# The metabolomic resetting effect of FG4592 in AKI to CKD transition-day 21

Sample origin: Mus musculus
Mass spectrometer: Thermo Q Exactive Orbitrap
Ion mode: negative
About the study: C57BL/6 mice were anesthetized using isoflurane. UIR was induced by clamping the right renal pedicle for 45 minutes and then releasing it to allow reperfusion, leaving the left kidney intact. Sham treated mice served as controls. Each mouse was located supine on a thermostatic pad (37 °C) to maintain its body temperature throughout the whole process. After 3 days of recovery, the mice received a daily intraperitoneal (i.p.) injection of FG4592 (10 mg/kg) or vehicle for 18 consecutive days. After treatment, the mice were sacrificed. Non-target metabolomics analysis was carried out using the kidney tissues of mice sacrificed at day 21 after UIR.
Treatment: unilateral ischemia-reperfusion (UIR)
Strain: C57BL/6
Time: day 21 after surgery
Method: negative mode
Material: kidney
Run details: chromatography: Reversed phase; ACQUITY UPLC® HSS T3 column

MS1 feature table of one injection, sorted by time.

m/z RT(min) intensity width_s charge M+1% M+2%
203.066 1.33 6.4e5 5 - - -
185.056 1.33 3.5e5 5 - - -
273.038 1.33 3.2e5 4 - - -
307.079 1.33 2.9e5 4 - - -
233.078 1.33 2.7e5 5 - - -
260.089 1.33 2.2e5 7 - - -
271.105 1.33 2.2e5 7 - - -
91.002 1.33 1.7e5 12 - - -
259.936 1.35 6.4e5 6 - - -
158.045 1.35 6.0e5 6 - - -
176.055 1.35 5.7e5 6 - - -
112.039 1.35 5.5e5 8 - - -
413.033 1.35 5.1e5 7 - - -
103.002 1.35 4.6e5 6 - - -
267.072 1.35 2.5e5 4 - - -
196.028 1.35 2.3e5 9 - - -
162.040 1.35 2.2e5 6 - - -
243.062 1.35 2.0e5 24 - - -
232.082 1.35 2.0e5 7 - - -
159.029 1.35 2.0e5 16 - - -
159.065 1.35 1.8e5 11 - - -
290.100 1.35 9.2e4 8 - - -
248.077 1.35 5.3e4 12 - - -
85.028 1.37 3.6e5 6 - - -
365.053 1.37 3.4e5 4 - - -
145.013 1.37 2.9e5 6 - - -
337.060 1.37 1.4e5 9 - - -
151.025 1.40 6.5e5 16 - - -
241.012 1.40 6.0e5 4 - - -
172.060 1.40 4.4e5 7 - - -
200.055 1.40 2.2e5 16 - - -
178.050 1.40 1.5e5 10 - - -
114.018 1.42 6.3e5 11 - - -
282.065 1.42 6.0e5 6 - - -
293.099 1.42 5.7e5 6 - - -
290.088 1.42 5.7e5 6 - - -
243.967 1.42 5.1e5 6 - - -
120.011 1.42 4.3e5 6 - - -
158.081 1.42 3.9e5 85 - - -
92.672 1.42 1.5e5 13 - - -
134.046 1.45 4.7e5 52 - - -
133.049 1.45 1.7e5 7 - - -
125.023 1.45 1.5e5 18 - - -
307.115 1.47 4.9e5 10 - - -
239.077 1.47 3.0e5 13 - - -
297.011 1.47 2.8e5 10 - - -
142.011 1.47 2.4e5 6 - - -
175.999 1.47 2.3e5 7 - - -
256.050 1.49 6.6e5 9 - - -
102.955 1.49 3.9e5 9 - - -
325.162 1.49 3.9e5 6 - - -
520.911 1.49 3.6e5 4 - - -
224.999 1.49 2.1e5 6 - - -
231.098 1.49 1.9e5 9 - - -
308.961 1.49 1.7e5 6 - - -
227.077 1.49 1.3e5 9 - - -
452.923 1.52 6.0e5 6 - - -
171.026 1.52 5.2e5 7 - - -
334.919 1.52 3.6e5 6 - - -
229.059 1.52 3.6e5 7 - - -
146.081 1.52 3.5e5 4 - - -
172.985 1.52 3.3e5 9 - - -
264.109 1.52 3.2e5 4 - - -
372.915 1.52 3.0e5 6 - - -
288.953 1.52 3.0e5 7 - - -
128.070 1.52 2.4e5 7 - - -
283.104 1.52 2.3e5 7 - - -
375.139 1.52 2.2e5 7 - - -
274.091 1.52 1.8e5 7 - - -
104.952 1.52 1.6e5 6 - - -
238.931 1.52 1.1e5 6 - - -
320.901 1.54 6.1e5 6 - - -
304.927 1.54 5.7e5 7 - - -
162.076 1.54 5.7e5 4 - - -
388.889 1.54 5.3e5 6 - - -
366.868 1.54 5.0e5 6 - - -
207.050 1.54 4.8e5 27 - - -
236.939 1.54 4.8e5 6 - - -
380.844 1.54 4.0e5 6 - - -
220.965 1.54 3.9e5 7 - - -
336.875 1.54 3.7e5 6 - - -
252.913 1.54 3.5e5 6 - - -
247.063 1.54 2.8e5 9 - - -
164.956 1.54 2.5e5 9 - - -
270.901 1.54 1.2e5 6 - - -
391.113 1.54 1.2e5 6 - - -
255.072 1.54 7.5e4 12 - - -
309.080 1.56 6.2e5 4 - - -
307.151 1.56 5.1e5 15 1 13 -
325.053 1.56 5.0e5 4 - - -
221.066 1.56 2.2e5 4 - - -
140.986 1.56 2.1e5 6 - - -
386.131 1.56 1.9e5 4 - - -
341.027 1.56 1.8e5 4 - - -
152.977 1.56 1.5e5 6 - - -
180.930 1.56 8.1e4 7 - - -
238.023 1.59 5.7e5 5 - - -
195.050 1.59 4.9e5 9 - - -
337.095 1.59 2.4e5 8 - - -
293.136 1.59 1.3e5 16 - - -
260.021 1.59 7.9e4 6 - - -
141.066 1.61 6.6e5 6 - - -
310.115 1.61 4.3e5 6 - - -
217.082 1.61 3.8e5 5 - - -
144.065 1.61 3.0e5 12 - - -
137.034 1.61 2.8e5 8 - - -
188.103 1.61 2.6e5 5 - - -
155.058 1.61 2.5e5 6 - - -
156.077 1.61 1.8e5 8 - - -
204.087 1.61 1.6e5 12 - - -
174.101 1.61 1.4e5 11 - - -
132.085 1.61 1.2e5 11 - - -
142.997 1.61 1.1e5 11 - - -
353.157 1.64 6.8e5 5 - - -
187.108 1.64 4.7e5 5 - - -
377.168 1.64 4.4e5 6 - - -
132.065 1.64 4.1e5 9 - - -
380.137 1.64 3.8e5 5 - - -
252.120 1.64 3.8e5 8 - - -
124.039 1.64 3.2e5 88 - - -
133.049 1.64 2.9e5 9 - - -
415.140 1.64 2.6e5 8 - - -
147.065 1.64 2.4e5 8 - - -
255.987 1.64 2.0e5 9 - - -
234.062 1.64 1.3e5 5 - - -
206.114 1.64 1.1e5 6 - - -
110.023 1.64 1.0e5 62 - - -
227.103 1.64 9.7e4 11 - - -
273.146 1.64 9.3e4 5 - - -
350.127 1.64 9.2e4 6 - - -
257.983 1.64 8.6e4 8 - - -
105.029 1.64 6.8e4 6 - - -
245.125 1.64 6.2e4 6 - - -
287.166 1.64 3.5e4 26 - - -
208.082 1.64 3.3e4 19 - - -
208.054 1.64 3.2e4 12 - - -
387.115 1.67 5.2e5 8 - - -
316.115 1.67 4.7e5 9 - - -
91.002 1.67 4.3e5 8 - - -
335.158 1.67 4.2e5 8 1 13 -
171.076 1.67 3.9e5 8 - - -
258.057 1.67 3.6e5 6 - - -
268.104 1.67 3.4e5 11 1 10 -
203.103 1.67 3.0e5 5 - - -
159.076 1.67 3.0e5 5 - - -
339.141 1.67 2.6e5 8 - - -
260.072 1.67 2.1e5 8 - - -
378.122 1.67 2.0e5 8 - - -
341.109 1.67 1.9e5 5 - - -
174.040 1.67 1.8e5 6 - - -
453.190 1.67 1.7e5 6 - - -
210.098 1.67 1.6e5 6 - - -
357.104 1.67 1.4e5 6 - - -
100.039 1.67 1.4e5 17 - - -
173.081 1.67 1.2e5 8 - - -
284.126 1.67 1.0e5 6 - - -
372.035 1.67 7.7e4 8 - - -
151.014 1.67 7.1e4 31 - - -
232.130 1.67 5.9e4 9 - - -
88.002 1.67 4.8e4 26 - - -
374.031 1.67 4.1e4 6 - - -
152.001 1.67 3.5e4 26 - - -
228.064 1.67 2.7e4 9 - - -
148.006 1.69 6.4e5 5 - - -
196.072 1.69 5.5e5 5 - - -
230.996 1.69 3.5e5 6 - - -
144.065 1.69 3.2e5 9 - - -
232.046 1.69 3.1e5 6 - - -
299.099 1.69 1.4e5 8 - - -
169.061 1.69 1.2e5 8 - - -
341.157 1.69 1.2e5 8 - - -
164.057 1.69 1.1e5 33 - - -
711.221 1.69 1.0e5 9 - - -
145.013 1.69 8.0e4 17 - - -
136.039 1.69 8.0e4 95 - - -
397.183 1.69 6.8e4 6 - - -
327.141 1.69 6.7e4 8 - - -
368.204 1.69 6.0e4 8 - - -
192.087 1.69 3.8e4 8 - - -
201.112 1.69 3.2e4 23 - - -
142.086 1.69 2.8e4 11 - - -
127.039 1.72 5.0e5 6 - - -
366.141 1.72 2.8e5 6 - - -
304.034 1.72 1.9e5 5 - - -
270.065 1.72 8.2e4 13 - - -
184.073 1.72 7.2e4 13 - - -
183.077 1.72 6.9e4 12 - - -
345.214 1.72 3.6e4 6 - - -
172.060 1.74 6.6e5 8 - - -
283.141 1.74 3.4e5 6 - - -
229.084 1.74 2.2e5 5 - - -
144.029 1.74 2.0e5 11 - - -
187.119 1.74 2.0e5 8 - - -
348.141 1.74 1.2e5 6 - - -
175.060 1.74 9.1e4 37 - - -
151.050 1.74 7.7e4 9 - - -
155.081 1.74 5.6e4 9 - - -
246.075 1.74 4.8e4 6 - - -
167.034 1.74 4.8e4 23 - - -
138.026 1.74 3.2e4 26 - - -
